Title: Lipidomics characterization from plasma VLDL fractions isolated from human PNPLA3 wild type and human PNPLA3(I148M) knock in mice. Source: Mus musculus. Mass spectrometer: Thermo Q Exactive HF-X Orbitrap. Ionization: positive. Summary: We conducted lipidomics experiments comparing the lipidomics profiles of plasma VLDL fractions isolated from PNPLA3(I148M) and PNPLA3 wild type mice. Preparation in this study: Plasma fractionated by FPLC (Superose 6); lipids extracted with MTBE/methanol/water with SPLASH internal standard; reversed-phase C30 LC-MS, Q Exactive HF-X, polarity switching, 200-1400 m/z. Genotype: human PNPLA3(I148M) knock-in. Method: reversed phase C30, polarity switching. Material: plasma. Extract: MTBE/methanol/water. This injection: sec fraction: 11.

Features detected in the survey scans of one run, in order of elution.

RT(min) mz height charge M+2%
15.24 224.9546 9.7e4 - -
15.25 251.1254 1.3e5 - -
15.25 208.1333 9.7e4 - -
15.25 337.1981 9.6e4 - -
15.27 216.1457 1.3e5 - -
15.27 665.5995 1.1e5 - -
15.27 275.1466 1.1e5 - -
15.27 414.2699 1.1e5 - -
15.28 208.1696 9.8e4 - -
15.30 215.1755 1.2e5 - -
15.30 345.0473 9.9e4 - -
15.31 230.1752 9.6e4 - -
15.33 564.5369 1.2e5 - -
15.33 221.1013 1.2e5 - -
15.33 283.0702 1.1e5 - -
15.33 245.1362 1.0e5 - -
15.33 407.3350 1.0e5 - -
15.33 217.1197 9.8e4 - -
15.34 452.3584 1.6e5 - -
15.34 429.3189 1.4e5 - -
15.34 233.1537 1.2e5 - -
15.34 786.6861 1.1e5 - -
15.34 353.1933 1.1e5 - -
15.34 242.1611 1.1e5 - -
15.34 351.2141 1.1e5 - -
15.34 747.5237 1.0e5 - -
15.34 238.1661 1.0e5 - -
15.34 534.5443 9.6e4 - -
15.34 248.1503 9.5e4 - -
15.36 551.2410 1.1e5 - -
15.36 293.1969 9.6e4 - -
15.37 353.2299 1.1e5 - -
15.37 457.3504 9.8e4 - -
15.38 207.1493 1.1e5 - -
15.38 271.1880 1.1e5 - -
15.38 281.1599 1.0e5 - -
15.38 381.1496 9.4e4 - -
15.40 313.9962 1.2e5 - -
15.41 204.1240 1.2e5 - -
15.41 263.1866 1.1e5 - -
